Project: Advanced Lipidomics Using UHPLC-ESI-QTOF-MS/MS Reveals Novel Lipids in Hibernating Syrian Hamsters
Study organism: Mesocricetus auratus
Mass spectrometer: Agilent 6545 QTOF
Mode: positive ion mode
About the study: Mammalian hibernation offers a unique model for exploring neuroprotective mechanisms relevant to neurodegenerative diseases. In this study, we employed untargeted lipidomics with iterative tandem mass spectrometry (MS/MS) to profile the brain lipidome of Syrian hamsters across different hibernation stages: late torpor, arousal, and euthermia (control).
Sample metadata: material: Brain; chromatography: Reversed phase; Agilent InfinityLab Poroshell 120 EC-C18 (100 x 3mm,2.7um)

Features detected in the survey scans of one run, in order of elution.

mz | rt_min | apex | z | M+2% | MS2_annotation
823.683 | 12.00 | 2.2e3 | - | - |
721.508 | 12.02 | 9.6e4 | 1 | 9 |
870.752 | 12.02 | 4.9e4 | 1 | - |
834.681 | 12.04 | 7.2e4 | - | - |
663.454 | 12.04 | 2.6e4 | 1 | 11 |
786.680 | 12.04 | 7.4e3 | - | - |
844.734 | 12.04 | 6.7e3 | - | - |
809.666 | 12.04 | 5.3e3 | - | - |
882.750 | 12.04 | 3.0e3 | - | - |
764.573 | 12.04 | 2.1e3 | - | - |
815.700 | 12.07 | 3.6e4 | 1 | 20 |
692.666 | 12.07 | 8.8e3 | 1 | 14 |
837.682 | 12.07 | 8.5e3 | - | - |
820.662 | 12.07 | 5.4e3 | 1 | - |
532.439 | 12.07 | 4.6e3 | - | - |
666.647 | 12.07 | 4.5e3 | 1 | - |
798.674 | 12.07 | 2.9e3 | - | - |
696.650 | 12.07 | 2.6e3 | 1 | 20 |
856.732 | 12.07 | 2.4e3 | - | - |
838.677 | 12.09 | 1.6e4 | - | - |
651.651 | 12.09 | 6.2e3 | 1 | - |
850.676 | 12.11 | 1.5e5 | 1 | - |
758.607 | 12.11 | 4.7e4 | 1 | 8 |
828.694 | 12.11 | 4.4e4 | 1 | - |
886.746 | 12.11 | 3.9e4 | 1 | - |
810.683 | 12.11 | 3.4e4 | 1 | - |
780.588 | 12.11 | 1.3e4 | 1 | 13 |
866.648 | 12.11 | 9.4e3 | 1 | - |
876.690 | 12.11 | 6.9e3 | - | - |
802.570 | 12.11 | 4.7e3 | 1 | - |
853.684 | 12.11 | 2.7e3 | - | - |
932.677 | 12.11 | 2.6e3 | 1 | - |
573.466 | 12.14 | 1.2e4 | 1 | - |
784.622 | 12.14 | 7.0e3 | 1 | - |
830.664 | 12.14 | 2.6e3 | 1 | - | C47H93NO8P+
806.604 | 12.14 | 2.4e3 | - | - |
647.459 | 12.16 | 3.2e4 | 1 | 8 |
554.551 | 12.16 | 2.6e4 | 1 | 7 |
619.527 | 12.16 | 3.0e3 | - | - |
515.413 | 12.16 | 3.0e3 | - | - |
800.653 | 12.16 | 2.5e3 | - | - |
834.680 | 12.19 | 3.0e4 | 1 | - |
812.696 | 12.19 | 1.4e4 | 1 | - |
645.543 | 12.19 | 1.0e4 | 1 | - |
1021.304 | 12.19 | 8.7e3 | - | - |
640.587 | 12.19 | 7.1e3 | 1 | - |
870.750 | 12.19 | 6.4e3 | 1 | - |
661.517 | 12.19 | 3.7e3 | - | - |
605.549 | 12.19 | 2.5e3 | 1 | - |
794.686 | 12.19 | 2.4e3 | 1 | 22 |
706.684 | 12.21 | 2.0e5 | 1 | 10 |
648.629 | 12.21 | 3.0e4 | 1 | 9 |
670.611 | 12.21 | 2.1e4 | - | - |
680.666 | 12.21 | 8.9e3 | - | - |
852.690 | 12.23 | 3.6e4 | 1 | 11 |
830.707 | 12.23 | 2.0e4 | 1 | 17 |
802.667 | 12.23 | 5.0e3 | 1 | 15 |
609.593 | 12.23 | 3.5e3 | 1 | 18 |
868.662 | 12.23 | 2.5e3 | - | - |
1088.834 | 12.26 | 4.4e3 | 1 | - |
795.632 | 12.26 | 3.2e3 | - | - |
864.689 | 12.26 | 2.9e3 | - | - |
878.817 | 12.26 | 2.8e3 | 1 | 19 |
821.648 | 12.26 | 2.5e3 | - | - |
1030.783 | 12.26 | 2.1e3 | - | - |
815.705 | 12.28 | 5.0e3 | 1 | - |
836.695 | 12.30 | 1.0e4 | 1 | 16 |
814.713 | 12.30 | 5.1e3 | - | - |
870.695 | 12.30 | 3.0e3 | 1 | 22 |
872.766 | 12.30 | 2.3e3 | 1 | - |
708.698 | 12.31 | 8.2e3 | 1 | - |
844.680 | 12.31 | 7.8e3 | 1 | 14 |
628.375 | 12.31 | 3.1e3 | 1 | - |
650.644 | 12.31 | 2.7e3 | - | - |
1095.323 | 12.33 | 6.3e3 | 1 | - |
1055.297 | 12.33 | 2.2e3 | 1 | 47 |
720.698 | 12.35 | 2.9e3 | 1 | - |
694.682 | 12.36 | 2.7e3 | - | - |
786.637 | 12.38 | 4.3e3 | 1 | 13 |
673.573 | 12.44 | 2.9e3 | 1 | 12 |
1169.341 | 12.45 | 5.1e3 | 1 | - |
906.848 | 12.46 | 4.0e3 | 1 | 21 |
304.300 | 12.49 | 4.3e3 | - | - |
582.582 | 12.49 | 9.2e3 | 1 | 10 |
637.624 | 12.49 | 2.6e3 | 1 | 19 |
708.698 | 12.51 | 4.3e3 | 1 | 15 |
773.643 | 12.56 | 7.4e3 | 1 | 13 |
1243.360 | 12.59 | 4.6e3 | 1 | - |
699.596 | 12.60 | 1.2e4 | 1 | 14 |
721.577 | 12.60 | 3.6e3 | 1 | - |
757.650 | 12.61 | 9.8e4 | 1 | 12 |
934.880 | 12.70 | 2.3e3 | 1 | 22 |
1317.378 | 12.72 | 4.2e3 | 1 | - |
853.682 | 12.77 | 1.2e4 | 1 | 19 |
1391.396 | 12.85 | 3.0e3 | 1 | - |
883.734 | 12.92 | 2.2e3 | 1 | 22 |
665.655 | 12.96 | 2.2e3 | - | - |
1465.415 | 13.01 | 2.3e3 | 1 | - |
138.128 | 13.18 | 2.5e3 | - | - |
911.766 | 13.24 | 3.0e3 | 1 | 21 |
